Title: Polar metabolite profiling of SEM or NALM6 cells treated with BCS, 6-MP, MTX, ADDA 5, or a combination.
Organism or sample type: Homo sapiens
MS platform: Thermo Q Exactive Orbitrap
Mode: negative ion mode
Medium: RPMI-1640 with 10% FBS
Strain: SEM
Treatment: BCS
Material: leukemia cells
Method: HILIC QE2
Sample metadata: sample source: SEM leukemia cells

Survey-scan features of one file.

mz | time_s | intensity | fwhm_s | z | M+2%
276.988 | 399 | 2.0e6 | 3 | - | -
726.997 | 399 | 1.6e6 | 6 | - | -
245.972 | 399 | 5.7e5 | 3 | - | -
246.024 | 399 | 4.3e5 | 3 | - | -
277.944 | 399 | 3.0e5 | 4 | - | -
780.952 | 399 | 3.0e5 | 6 | - | -
813.927 | 399 | 2.5e5 | 4 | - | -
728.995 | 399 | 2.2e5 | 6 | - | -
392.037 | 399 | 2.0e5 | 9 | - | -
89.024 | 402 | 2.6e6 | 7 | - | -
147.031 | 402 | 2.5e6 | 12 | - | -
111.010 | 402 | 1.9e6 | 10 | - | -
112.990 | 402 | 1.0e6 | 12 | - | -
226.997 | 402 | 6.2e5 | 9 | - | -
190.037 | 402 | 6.0e5 | 12 | - | -
71.014 | 402 | 3.9e5 | 6 | - | -
209.031 | 402 | 3.3e5 | 12 | - | -
94.981 | 402 | 2.2e5 | 6 | - | -
208.987 | 402 | 2.0e5 | 6 | - | -
166.016 | 402 | 1.8e5 | 12 | - | -
233.031 | 404 | 1.5e6 | 4 | - | -
350.976 | 404 | 6.7e5 | 6 | 1 | -
105.020 | 404 | 5.5e5 | 6 | - | -
177.042 | 404 | 4.4e5 | 6 | - | -
91.030 | 404 | 2.8e5 | 6 | - | -
88.004 | 404 | 2.7e5 | 6 | - | -
80.965 | 404 | 2.4e5 | 6 | - | -
207.052 | 404 | 2.2e5 | 6 | - | -
96.009 | 404 | 2.0e5 | 6 | - | -
74.025 | 404 | 2.0e5 | 6 | - | -
85.004 | 404 | 2.0e5 | 6 | - | -
115.078 | 404 | 1.7e5 | 12 | - | -
107.037 | 405 | 2.2e5 | 7 | - | -
260.981 | 408 | 1.7e5 | 3 | - | -
555.022 | 411 | 8.5e5 | 6 | 1 | -
380.986 | 411 | 6.2e5 | 6 | - | -
758.970 | 411 | 2.6e6 | 10 | 1 | -
269.039 | 411 | 2.6e6 | 4 | 1 | 3
152.990 | 411 | 2.3e6 | 6 | - | -
259.985 | 411 | 2.2e6 | 4 | - | -
